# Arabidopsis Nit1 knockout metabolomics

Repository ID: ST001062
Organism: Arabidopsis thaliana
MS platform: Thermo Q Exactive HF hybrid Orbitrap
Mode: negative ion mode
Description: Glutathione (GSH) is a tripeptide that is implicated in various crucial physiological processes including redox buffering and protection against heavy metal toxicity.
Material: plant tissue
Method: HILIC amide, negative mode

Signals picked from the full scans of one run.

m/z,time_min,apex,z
96.780,8.32,6.8e5,-
101.026,8.32,6.3e5,-
623.205,8.32,5.0e5,-
85.277,8.32,4.8e5,-
729.232,8.32,4.5e5,-
101.028,8.32,3.2e5,-
75.914,8.32,2.7e5,-
89.023,8.32,9.0e5,-
431.104,8.32,4.3e5,-
583.129,8.32,2.6e5,-
502.178,8.33,4.8e5,1
160.061,8.34,1.1e6,1
311.099,8.34,1.0e6,1
588.156,8.35,9.2e5,1
133.042,8.35,5.1e5,-
192.069,8.36,7.0e5,-
174.040,8.37,8.3e5,1
290.088,8.37,4.0e5,1
335.026,8.37,2.7e5,-
246.038,8.37,2.6e5,-
538.178,8.38,8.5e5,1
359.120,8.39,3.6e6,1
447.136,8.39,6.3e5,1
349.091,8.39,4.5e5,1
479.162,8.40,6.4e5,1
503.210,8.40,5.1e5,-
505.142,8.40,5.0e5,1
523.189,8.40,3.9e5,1
274.066,8.40,3.5e5,-
531.205,8.40,3.4e5,-
171.077,8.40,2.6e5,-
105.018,8.41,4.4e5,-
217.992,8.42,5.7e5,-
112.984,8.42,5.3e5,-
91.002,8.43,1.9e6,1
146.965,8.43,1.0e6,-
164.038,8.43,6.7e5,-
247.094,8.43,3.0e5,-
250.018,8.43,2.5e5,-
203.103,8.44,6.7e5,1
230.039,8.44,5.6e5,-
300.057,8.44,5.3e5,-
374.094,8.44,3.2e5,-
190.071,8.44,3.0e5,-
178.054,8.44,2.6e5,-
237.061,8.44,3.2e6,1
587.161,8.44,7.4e5,-
202.035,8.44,4.7e5,-
559.165,8.44,4.4e5,-
133.022,8.44,2.6e5,-
164.071,8.44,2.5e5,-
146.058,8.45,1.7e6,-
491.094,8.46,8.0e5,-
133.019,8.46,7.0e5,-
133.042,8.47,1.2e6,-
61.261,8.47,9.6e5,-
78.958,8.47,7.0e5,-
72.992,8.47,5.7e5,-
133.021,8.47,4.2e5,-
145.542,8.47,4.1e5,-
171.005,8.47,3.6e5,-
135.029,8.47,3.9e6,1
109.040,8.47,2.3e6,-
61.260,8.47,1.9e6,-
242.080,8.47,1.9e6,-
101.071,8.47,1.5e6,-
71.012,8.47,1.4e6,-
89.023,8.47,1.3e6,-
230.013,8.47,1.1e6,-
125.035,8.47,1.1e6,-
502.147,8.47,9.9e5,-
147.219,8.47,9.1e5,-
142.950,8.47,8.7e5,-
459.184,8.47,7.2e5,-
487.179,8.47,6.8e5,-
208.057,8.47,5.3e5,-
659.268,8.47,5.3e5,-
152.995,8.47,4.4e5,-
144.581,8.47,4.3e5,-
116.034,8.48,1.2e6,-
133.007,8.48,9.2e5,-
84.044,8.48,7.0e5,-
149.086,8.48,5.7e5,-
213.049,8.48,4.6e5,-
98.024,8.49,1.1e6,-
319.091,8.49,6.4e5,-
329.087,8.49,5.1e5,-
245.034,8.50,1.5e6,-
381.079,8.50,1.1e6,-
206.049,8.50,5.9e5,-
436.087,8.50,4.6e5,-
190.035,8.51,2.7e6,1
84.269,8.51,1.3e6,-
84.271,8.51,6.3e5,-
187.072,8.52,2.6e6,1
366.091,8.52,1.4e6,-
432.150,8.52,8.7e5,-
225.004,8.52,8.7e5,-
343.098,8.52,4.8e5,-
260.025,8.52,3.8e5,-
421.098,8.52,1.1e6,1
417.067,8.52,3.4e5,-
343.995,8.52,2.6e5,-
227.023,8.52,2.5e5,-
341.095,8.53,6.9e5,-
273.025,8.53,4.2e5,-
250.075,8.53,2.9e5,-
115.014,8.54,2.5e6,-
158.020,8.54,1.3e6,-
385.122,8.54,1.0e6,-
176.044,8.54,9.6e5,-
291.036,8.54,8.1e5,-
367.075,8.54,6.7e5,-
291.070,8.54,5.5e5,-
87.775,8.54,4.8e5,-
119.034,8.54,4.2e5,-
172.022,8.54,3.6e5,-
261.025,8.54,3.1e5,-
129.018,8.54,3.5e6,1
275.041,8.54,3.1e6,1
234.025,8.54,3.0e6,1
373.084,8.54,2.9e6,-
221.066,8.54,2.1e6,-
235.046,8.54,2.1e6,1
135.017,8.54,2.0e6,-
221.030,8.54,2.0e6,1
238.043,8.54,1.8e6,-
87.007,8.54,1.5e6,-
301.020,8.54,1.4e6,-
173.008,8.54,1.4e6,-
376.110,8.54,1.2e6,-
174.040,8.54,1.1e6,-
277.104,8.54,1.0e6,-
319.031,8.54,8.7e5,-
96.968,8.54,8.4e5,-
197.990,8.54,8.4e5,-
188.056,8.54,8.0e5,-
117.018,8.54,7.8e5,-
244.963,8.54,7.7e5,-
105.031,8.54,7.2e5,-
111.008,8.54,7.1e5,-
75.007,8.54,6.7e5,-
255.054,8.54,6.4e5,-
363.021,8.54,6.3e5,-
265.057,8.54,6.2e5,-
241.047,8.54,6.2e5,-
218.067,8.54,5.8e5,-
367.052,8.54,5.6e5,-
389.059,8.54,5.5e5,-
400.111,8.54,5.5e5,-
419.047,8.54,5.1e5,-
248.078,8.54,5.0e5,-
517.164,8.54,4.8e5,-
353.036,8.54,4.7e5,-
361.139,8.54,4.5e5,-
383.106,8.54,4.5e5,-
276.036,8.54,4.4e5,-
145.013,8.54,4.4e5,-
181.017,8.54,4.3e5,-
85.028,8.54,4.2e5,-
335.062,8.54,4.2e5,-
204.051,8.54,4.2e5,-
261.073,8.54,4.1e5,-
489.169,8.54,4.0e5,-
168.990,8.54,4.0e5,-
345.046,8.54,3.9e5,-
103.003,8.54,3.8e5,-
211.028,8.54,3.7e5,-
393.068,8.54,3.3e5,-
274.057,8.54,3.3e5,-
241.035,8.54,3.3e5,-
462.042,8.54,3.3e5,-
271.057,8.54,3.2e5,-
239.059,8.54,3.1e5,-
335.026,8.54,3.0e5,-
118.997,8.54,3.0e5,-
205.035,8.54,3.0e5,-
403.052,8.54,2.9e5,-
339.072,8.54,2.9e5,-
284.041,8.54,2.9e5,-
126.019,8.54,2.9e5,-
142.998,8.54,2.9e5,-
223.061,8.54,2.9e5,-
571.121,8.54,2.8e5,-
325.057,8.54,2.8e5,-
280.013,8.54,2.6e5,-
199.024,8.54,2.5e5,-
302.072,8.55,5.8e5,-
100.932,8.55,5.5e5,-
247.034,8.55,3.7e5,-
381.032,8.55,2.8e5,-
399.042,8.55,2.6e5,-
390.099,8.55,2.5e5,-
91.002,8.56,1.8e6,-
231.060,8.56,1.1e6,-
344.110,8.56,3.7e5,-
131.034,8.57,2.8e6,-
163.024,8.57,1.0e6,-
233.030,8.57,8.1e5,-
217.083,8.57,7.0e5,-
